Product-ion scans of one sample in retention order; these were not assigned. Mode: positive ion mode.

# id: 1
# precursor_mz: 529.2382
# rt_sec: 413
mz	I(rel)
180.094	100
182.063	10
97.031	7
123.057	6
$$$$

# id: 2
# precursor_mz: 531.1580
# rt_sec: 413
mz	I(rel)
184.080	100
180.096	22
129.104	8
125.003	5
181.101	5
$$$$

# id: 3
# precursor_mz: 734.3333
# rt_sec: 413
mz	I(rel)
734.330	100
184.078	12
129.107	6
244.125	6
70.065	3
86.094	3
115.114	3
218.129	3
221.775	3
223.076	3
246.876	3
247.198	3
249.821	3
300.154	3
302.342	3
313.789	3
332.236	3
337.172	3
350.056	3
352.337	3
355.181	3
362.147	3
373.159	3
397.970	3
412.320	3
413.331	3
427.020	3
444.110	3
445.245	3
456.266	3
490.137	3
490.265	3
527.032	3
530.985	3
531.276	3
542.085	3
$$$$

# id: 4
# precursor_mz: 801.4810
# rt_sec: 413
mz	I(rel)
801.477	100
734.337	3
654.431	2
673.358	2
784.456	2
40.968	1
83.097	1
96.921	1
155.197	1
198.231	1
207.227	1
251.845	1
267.970	1
301.953	1
324.132	1
329.335	1
369.187	1
405.361	1
427.011	1
450.053	1
479.332	1
520.445	1
542.049	1
553.932	1
555.342	1
560.304	1
567.851	1
575.516	1
629.369	1
630.377	1
637.387	1
682.550	1
692.580	1
734.737	1
743.973	1
783.449	1
$$$$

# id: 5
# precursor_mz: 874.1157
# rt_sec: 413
mz	I(rel)
801.477	100
752.064	86
734.052	49
562.039	20
580.042	20
281.821	10
295.195	10
484.945	10
580.987	10
665.137	10
702.096	10
808.387	10
812.291	10
189.168	5
196.801	5
201.045	5
204.085	5
207.138	5
232.086	5
236.228	5
244.172	5
320.906	5
348.092	5
355.057	5
358.902	5
393.843	5
482.992	5
502.961	5
508.767	5
515.583	5
521.115	5
522.030	5
529.881	5
532.657	5
538.913	5
547.261	5
$$$$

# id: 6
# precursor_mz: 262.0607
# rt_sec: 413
mz	I(rel)
184.974	100
86.100	43
70.065	22
139.093	17
202.990	17
60.082	9
71.076	9
84.086	9
88.044	9
90.059	9
130.088	9
142.040	9
158.102	9
158.961	9
166.067	9
182.055	9
244.044	9
74.025	4
85.031	4
87.057	4
100.085	4
102.007	4
103.022	4
106.054	4
107.091	4
111.073	4
112.093	4
116.073	4
121.098	4
128.049	4
133.059	4
134.046	4
136.096	4
147.082	4
166.963	4
170.019	4
$$$$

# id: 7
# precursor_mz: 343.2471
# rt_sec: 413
mz	I(rel)
72.083	100
123.059	40
70.071	20
97.029	20
335.991	20
86.097	14
113.099	14
115.091	14
136.063	14
178.074	14
184.974	14
200.939	14
245.121	14
250.117	14
255.156	14
296.970	14
56.053	7
84.088	7
84.997	7
112.093	7
114.047	7
166.080	7
175.125	7
186.973	7
202.972	7
206.132	7
209.916	7
211.093	7
212.111	7
221.200	7
227.129	7
232.095	7
233.152	7
237.975	7
239.875	7
244.139	7
$$$$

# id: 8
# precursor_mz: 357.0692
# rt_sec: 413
mz	I(rel)
176.996	100
195.011	58
357.070	43
156.084	21
182.137	21
203.062	21
265.024	21
283.028	21
343.227	21
115.040	11
116.073	11
123.059	11
129.104	11
132.141	11
133.042	11
155.081	11
166.823	11
184.078	11
185.039	11
192.106	11
198.021	11
216.168	11
243.276	11
248.834	11
251.105	11
261.188	11
264.839	11
276.781	11
299.348	11
303.043	11
308.220	11
311.121	11
312.093	11
330.085	11
339.053	11
348.205	11
$$$$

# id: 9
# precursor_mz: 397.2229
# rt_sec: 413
mz	I(rel)
100.079	100
300.173	13
250.104	9
58.066	6
136.066	6
195.117	6
203.110	6
70.067	4
98.063	4
126.059	4
$$$$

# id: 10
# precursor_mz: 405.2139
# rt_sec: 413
mz	I(rel)
147.118	100
102.056	96
405.211	88
129.105	83
84.083	59
258.155	57
130.089	55
387.200	31
276.166	27
240.143	24
241.094	18
369.190	16
112.042	13
97.031	9
213.101	9
100.076	8
157.102	8
199.077	8
327.191	8
363.198	8
56.050	6
60.045	6
126.094	6
222.129	6
234.151	6
290.192	6
292.139	6
310.150	6
328.155	6
345.188	6
70.067	4
101.112	4
111.095	4
171.083	4
175.079	4
189.096	4
$$$$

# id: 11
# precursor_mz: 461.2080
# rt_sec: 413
mz	I(rel)
258.117	100
129.107	57
104.113	33
84.083	19
216.139	19
405.208	19
147.116	15
102.058	11
226.126	11
130.107	8
184.086	8
201.092	8
217.147	8
240.137	8
244.132	8
261.165	8
276.176	8
313.164	8
328.178	8
330.187	8
348.202	8
363.201	8
387.197	8
443.260	8
157.106	4
174.128	4
183.077	4
185.100	4
195.115	4
197.132	4
198.128	4
199.079	4
202.094	4
241.085	4
243.156	4
251.116	4
$$$$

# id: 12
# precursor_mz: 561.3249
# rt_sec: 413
mz	I(rel)
407.247	100
561.326	33
349.205	27
70.066	20
155.088	20
104.110	13
126.061	13
136.066	13
213.125	13
252.155	13
258.121	13
310.197	13
446.262	13
504.301	13
49.071	7
161.103	7
198.049	7
205.968	7
209.125	7
216.148	7
216.989	7
224.152	7
232.097	7
242.186	7
250.101	7
257.284	7
261.115	7
270.798	7
309.151	7
310.908	7
314.133	7
317.186	7
333.959	7
346.667	7
348.092	7
368.418	7
$$$$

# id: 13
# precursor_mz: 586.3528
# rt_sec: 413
mz	I(rel)
586.345	100
148.067	8
561.306	8
569.124	8
184.939	4
196.119	4
208.861	4
215.114	4
268.163	4
285.184	4
287.939	4
292.983	4
308.107	4
308.240	4
308.780	4
316.158	4
318.943	4
336.955	4
349.205	4
379.873	4
381.022	4
388.174	4
390.139	4
392.781	4
394.239	4
394.769	4
406.012	4
407.276	4
412.974	4
414.080	4
454.236	4
468.164	4
471.201	4
472.016	4
472.294	4
481.291	4
$$$$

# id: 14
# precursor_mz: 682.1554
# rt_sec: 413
mz	I(rel)
530.059	100
665.123	80
586.348	37
318.045	22
348.084	22
123.060	15
136.056	15
524.081	15
146.881	7
184.074	7
203.066	7
207.826	7
247.955	7
250.092	7
265.928	7
267.310	7
294.901	7
335.082	7
338.999	7
355.123	7
358.197	7
414.080	7
416.052	7
424.847	7
428.066	7
453.090	7
469.022	7
470.780	7
500.087	7
502.075	7
504.083	7
512.063	7
541.876	7
557.248	7
567.078	7
567.178	7
$$$$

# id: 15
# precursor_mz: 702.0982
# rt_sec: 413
mz	I(rel)
580.059	100
466.005	80
562.039	28
330.948	23
312.943	19
250.104	14
216.911	9
270.044	9
303.276	9
368.030	9
558.250	9
665.141	9
147.883	5
178.061	5
193.028	5
208.167	5
236.834	5
317.126	5
327.132	5
328.190	5
346.116	5
347.013	5
348.074	5
358.079	5
399.157	5
408.979	5
410.991	5
445.001	5
447.980	5
466.988	5
470.704	5
488.042	5
499.082	5
500.307	5
509.179	5
523.007	5
$$$$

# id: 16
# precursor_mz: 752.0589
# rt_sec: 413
mz	I(rel)
562.029	100
580.052	87
734.059	59
752.064	48
244.011	24
348.095	24
408.959	24
466.026	24
484.958	24
620.015	24
638.018	24
702.371	24
204.095	12
206.960	12
232.093	12
232.959	12
250.108	12
260.815	12
270.019	12
295.847	12
312.956	12
340.162	12
386.020	12
393.823	12
404.939	12
414.177	12
426.976	12
428.072	12
429.908	12
452.055	12
455.825	12
463.660	12
481.393	12
483.402	12
502.942	12
515.519	12
$$$$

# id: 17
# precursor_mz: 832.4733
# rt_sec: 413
mz	I(rel)
832.474	100
355.070	22
562.026	11
111.144	6
253.216	6
254.833	6
299.081	6
327.819	6
343.167	6
343.964	6
411.168	6
411.467	6
429.104	6
444.809	6
453.332	6
485.413	6
503.128	6
526.919	6
541.860	6
550.273	6
565.295	6
577.162	6
580.046	6
597.367	6
598.385	6
626.882	6
639.333	6
685.416	6
700.380	6
700.823	6
702.416	6
734.063	6
751.895	6
752.057	6
752.322	6
761.951	6
$$$$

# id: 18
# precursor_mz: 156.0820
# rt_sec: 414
mz	I(rel)
110.076	100
83.062	55
93.048	32
82.055	15
81.047	8
95.064	8
56.051	7
68.052	3
$$$$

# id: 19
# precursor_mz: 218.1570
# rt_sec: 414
mz	I(rel)
110.076	100
84.083	93
83.062	62
93.048	30
81.046	13
82.054	13
145.076	13
56.052	10
130.093	10
85.029	8
95.065	8
46.066	5
58.068	5
66.033	5
74.027	5
128.076	5
156.070	5
$$$$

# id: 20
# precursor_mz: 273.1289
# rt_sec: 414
mz	I(rel)
70.066	100
98.038	48
116.074	27
158.064	27
140.043	18
40.994	9
56.050	9
71.089	9
84.085	9
95.093	9
105.857	9
110.980	9
117.060	9
124.046	9
135.085	9
147.057	9
152.075	9
153.053	9
179.051	9
199.027	9
201.974	9
214.006	9
227.152	9
228.908	9
244.205	9
273.125	9
44.914	8
46.009	8
165.832	8
166.098	8
167.100	8
169.854	8
170.067	8
187.939	8
190.021	8
191.236	8
$$$$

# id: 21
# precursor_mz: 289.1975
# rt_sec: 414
mz	I(rel)
186.028	100
112.023	75
130.094	75
140.016	75
196.078	75
70.067	50
84.085	50
85.044	50
98.101	50
110.071	50
124.088	50
125.075	50
129.104	50
147.113	50
150.070	50
156.077	50
158.023	50
170.100	50
218.157	50
227.114	50
243.055	50
58.062	25
79.940	25
81.098	25
106.084	25
107.043	25
109.071	25
111.072	25
115.095	25
116.039	25
122.018	25
141.052	25
143.082	25
153.061	25
157.060	25
159.188	25
$$$$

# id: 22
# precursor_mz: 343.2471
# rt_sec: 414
mz	I(rel)
72.082	100
97.029	50
123.059	21
98.034	15
175.125	12
70.066	9
136.066	9
114.039	6
162.928	6
200.939	6
245.095	6
246.135	6
326.185	6
335.979	6
80.050	3
116.074	3
122.156	3
124.062	3
127.133	3
128.101	3
129.101	3
141.116	3
150.061	3
158.092	3
159.804	3
163.952	3
169.115	3
176.122	3
181.805	3
193.073	3
195.096	3
202.104	3
205.987	3
210.049	3
212.047	3
228.068	3
$$$$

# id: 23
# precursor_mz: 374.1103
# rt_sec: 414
mz	I(rel)
136.066	100
70.066	49
123.057	49
181.106	37
98.033	25
166.093	25
203.157	25
209.099	25
245.124	25
286.146	25
298.369	25
374.113	25
53.082	12
72.083	12
72.882	12
80.048	12
81.043	12
115.090	12
116.063	12
137.057	12
141.037	12
148.061	12
156.045	12
168.095	12
170.096	12
172.085	12
173.100	12
185.006	12
200.221	12
211.072	12
213.127	12
214.803	12
215.114	12
216.125	12
218.946	12
251.961	12
$$$$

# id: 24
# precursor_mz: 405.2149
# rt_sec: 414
mz	I(rel)
129.105	100
405.217	91
102.056	81
147.116	71
258.153	68
84.081	56
130.088	51
276.164	30
387.203	28
240.143	20
369.190	17
241.085	15
112.041	12
213.095	10
199.077	8
363.207	7
101.109	6
60.049	4
70.065	4
97.028	4
157.106	4
195.115	4
222.125	4
223.112	4
259.100	4
310.148	4
351.180	4
$$$$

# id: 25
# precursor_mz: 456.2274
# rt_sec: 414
mz	I(rel)
227.112	100
70.065	66
405.208	51
341.158	37
230.119	31
102.058	27
123.059	27
199.115	27
212.107	27
195.078	22
258.158	22
359.163	22
456.234	22
129.115	16
130.088	16
213.095	16
244.104	16
276.160	16
84.081	11
97.028	11
136.068	11
147.116	11
165.078	11
196.064	11
240.154	11
241.103	11
286.184	11
324.127	11
342.156	11
392.105	11
71.047	5
149.111	5
153.169	5
157.111	5
183.039	5
194.066	5
$$$$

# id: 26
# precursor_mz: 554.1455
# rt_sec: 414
mz	I(rel)
310.185	100
70.065	80
305.038	60
425.100	60
479.102	60
97.029	40
177.039	40
182.061	40
213.129	40
231.052	40
363.092	40
554.148	40
133.070	20
136.058	20
173.126	20
182.179	20
211.038	20
226.143	20
227.040	20
230.128	20
234.220	20
235.014	20
236.008	20
241.727	20
244.115	20
263.829	20
265.033	20
271.018	20
278.969	20
284.980	20
289.869	20
292.978	20
295.736	20
306.043	20
382.186	20
388.260	20
$$$$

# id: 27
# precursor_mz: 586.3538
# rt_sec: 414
mz	I(rel)
586.355	100
285.172	12
213.131	6
472.019	6
584.129	6
167.134	3
215.106	3
222.936	3
226.128	3
228.735	3
238.984	3
246.794	3
264.331	3
268.129	3
277.773	3
284.174	3
307.032	3
308.092	3
318.946	3
321.781	3
336.963	3
341.150	3
344.095	3
370.888	3
371.145	3
377.374	3
387.175	3
389.746	3
400.239	3
414.209	3
425.102	3
436.279	3
441.956	3
456.873	3
457.117	3
458.244	3
$$$$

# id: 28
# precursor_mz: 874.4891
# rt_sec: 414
mz	I(rel)
874.490	100
586.345	3
735.058	2
752.061	2
856.484	2
543.107	1
734.067	1
753.098	1
78.001	1
145.163	1
160.148	1
175.945	1
198.075	1
244.176	1
293.886	1
298.879	1
327.847	1
330.082	1
367.683	1
371.200	1
386.940	1
387.239	1
389.158	1
392.450	1
399.969	1
439.293	1
456.336	1
461.279	1
508.894	1
518.220	1
537.762	1
562.006	1
564.020	1
581.021	1
586.151	1
604.862	1
$$$$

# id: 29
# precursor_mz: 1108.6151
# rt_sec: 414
mz	I(rel)
874.477	100
1072.471	9
154.094	4
242.138	4
243.158	4
244.086	4
259.019	4
259.211	4
260.205	4
270.038	4
286.357	4
291.897	4
311.002	4
348.090	4
360.256	4
364.713	4
367.101	4
373.301	4
393.012	4
458.852	4
531.601	4
653.655	4
664.142	4
707.768	4
747.462	4
748.047	4
765.926	4
845.448	4
856.488	4
871.782	4
873.908	4
877.180	4
887.986	4
912.883	4
933.091	4
947.099	4
$$$$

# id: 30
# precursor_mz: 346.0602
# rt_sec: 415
mz	I(rel)
98.985	100
136.066	30
175.001	22
137.068	15
181.035	15
227.030	15
248.081	15
253.008	15
56.050	7
57.071	7
70.071	7
78.023	7
85.030	7
97.028	7
112.023	7
127.063	7
128.128	7
139.041	7
147.108	7
148.073	7
155.095	7
168.053	7
174.089	7
177.071	7
182.067	7
194.948	7
197.134	7
205.056	7
208.068	7
209.101	7
220.116	7
231.158	7
236.907	7
249.242	7
254.114	7
256.069	7
$$$$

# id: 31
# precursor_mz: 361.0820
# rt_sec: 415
mz	I(rel)
136.068	100
123.063	80
212.050	80
214.023	80
58.070	60
129.105	60
175.118	60
70.066	40
97.031	40
158.103	40
240.041	40
245.084	40
298.119	40
60.043	20
62.026	20
69.014	20
76.041	20
84.054	20
116.074	20
125.003	20
128.020	20
130.093	20
134.160	20
140.089	20
142.035	20
147.113	20
166.037	20
170.010	20
186.030	20
190.031	20
194.039	20
195.072	20
211.079	20
213.119	20
228.056	20
246.196	20
$$$$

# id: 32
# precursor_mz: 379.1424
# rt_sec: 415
mz	I(rel)
148.050	100
215.069	100
232.102	75
76.021	50
84.046	50
120.064	50
123.056	50
130.056	50
136.070	50
147.079	50
167.087	50
179.107	50
350.385	50
379.145	50
58.017	25
72.086	25
85.017	25
86.016	25
99.057	25
105.905	25
124.026	25
142.047	25
150.066	25
166.055	25
172.936	25
184.077	25
189.038	25
197.063	25
207.948	25
219.050	25
224.115	25
233.068	25
250.958	25
257.102	25
259.059	25
273.185	25
$$$$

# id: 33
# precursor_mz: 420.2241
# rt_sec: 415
mz	I(rel)
420.220	100
129.105	65
147.118	65
97.031	49
204.145	49
216.121	49
130.086	33
181.069	33
258.119	33
291.184	33
384.197	33
60.025	16
84.085	16
86.105	16
98.073	16
100.040	16
101.111	16
102.057	16
104.107	16
112.094	16
123.060	16
124.049	16
126.084	16
133.859	16
136.040	16
148.045	16
158.058	16
169.104	16
171.144	16
174.080	16
179.062	16
191.121	16
192.110	16
199.067	16
205.205	16
211.079	16
$$$$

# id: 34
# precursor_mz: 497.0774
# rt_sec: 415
mz	I(rel)
97.032	100
325.054	17
213.027	13
123.059	10
98.987	7
136.061	7
173.034	7
227.080	7
345.350	7
420.231	7
72.071	3
113.037	3
126.064	3
129.069	3
130.030	3
171.111	3
175.217	3
183.151	3
184.073	3
186.028	3
232.087	3
235.083	3
242.145	3
247.097	3
252.226	3
306.144	3
314.756	3
348.106	3
399.239	3
400.205	3
412.363	3
418.438	3
428.063	3
450.020	3
453.210	3
$$$$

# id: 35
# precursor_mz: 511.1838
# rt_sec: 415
mz	I(rel)
511.186	100
97.032	12
123.062	8
365.108	8
67.053	4
70.070	4
136.066	4
139.929	4
157.085	4
175.133	4
177.114	4
204.093	4
217.118	4
226.076	4
241.018	4
243.886	4
245.073	4
269.115	4
308.104	4
312.074	4
325.234	4
328.046	4
331.115	4
335.698	4
341.176	4
348.072	4
359.046	4
361.361	4
400.076	4
400.914	4
437.668	4
440.038	4
475.194	4
493.144	4
497.150	4
370.060	4
$$$$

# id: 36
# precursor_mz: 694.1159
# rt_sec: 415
mz	I(rel)
370.066	100
524.087	49
428.052	34
511.164	26
97.031	17
123.056	17
136.071	17
250.102	17
347.037	17
542.089	17
85.079	9
86.098	9
153.073	9
180.995	9
182.972	9
189.185	9
205.856	9
230.087	9
232.091	9
246.922	9
252.952	9
254.847	9
269.133	9
346.058	9
348.069	9
365.108	9
369.031	9
382.739	9
459.240	9
466.992	9
473.193	9
499.767	9
503.018	9
517.100	9
518.981	9
541.085	9
$$$$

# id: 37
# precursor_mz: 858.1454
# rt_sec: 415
mz	I(rel)
564.067	100
686.120	64
646.063	59
736.083	23
718.064	17
261.138	11
450.029	11
532.016	11
546.069	11
628.065	11
694.154	11
768.117	11
149.901	6
183.798	6
190.997	6
195.235	6
204.171	6
207.166	6
232.087	6
250.097	6
348.045	6
349.016	6
392.993	6
405.200	6
428.052	6
527.665	6
531.235	6
537.045	6
552.511	6
571.232	6
576.467	6
586.036	6
595.724	6
603.929	6
619.186	6
622.022	6
$$$$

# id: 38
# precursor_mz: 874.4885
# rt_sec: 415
mz	I(rel)
874.494	100
631.313	2
546.059	1
564.077	1
686.138	1
752.069	1
63.959	1
73.095	1
86.074	1
145.912	1
244.178	1
285.977	1
304.675	1
325.323	1
337.183	1
367.138	1
370.063	1
449.996	1
452.250	1
500.198	1
518.239	1
541.343	1
555.296	1
562.013	1
580.039	1
580.991	1
604.047	1
622.043	1
628.907	1
636.068	1
658.410	1
667.503	1
734.022	1
734.623	1
735.077	1
736.060	1
$$$$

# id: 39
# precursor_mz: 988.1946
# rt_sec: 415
mz	I(rel)
664.145	100
874.502	32
542.092	9
524.081	5
$$$$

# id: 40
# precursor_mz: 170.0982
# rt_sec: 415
mz	I(rel)
124.093	100
96.070	57
83.065	55
109.079	21
68.052	16
81.047	16
97.079	16
95.062	10
56.052	6
125.073	4
$$$$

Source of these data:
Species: Homo sapiens
Instrument: ABI Sciex 6600 TripleTOF
Preparation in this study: Cells extracted with acetonitrile:methanol:water 2:2:1 with labeled internal standards, homogenized, sonicated, dried, reconstituted in 50% acetonitrile; HILIC (BEH Amide) UPLC with TripleTOF 6600 IDA, positive mode.
Run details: genotype: YEATS8 knockdown; strain: MCF-7; material: breast cancer cells; sample source: MCF-7 cell
Data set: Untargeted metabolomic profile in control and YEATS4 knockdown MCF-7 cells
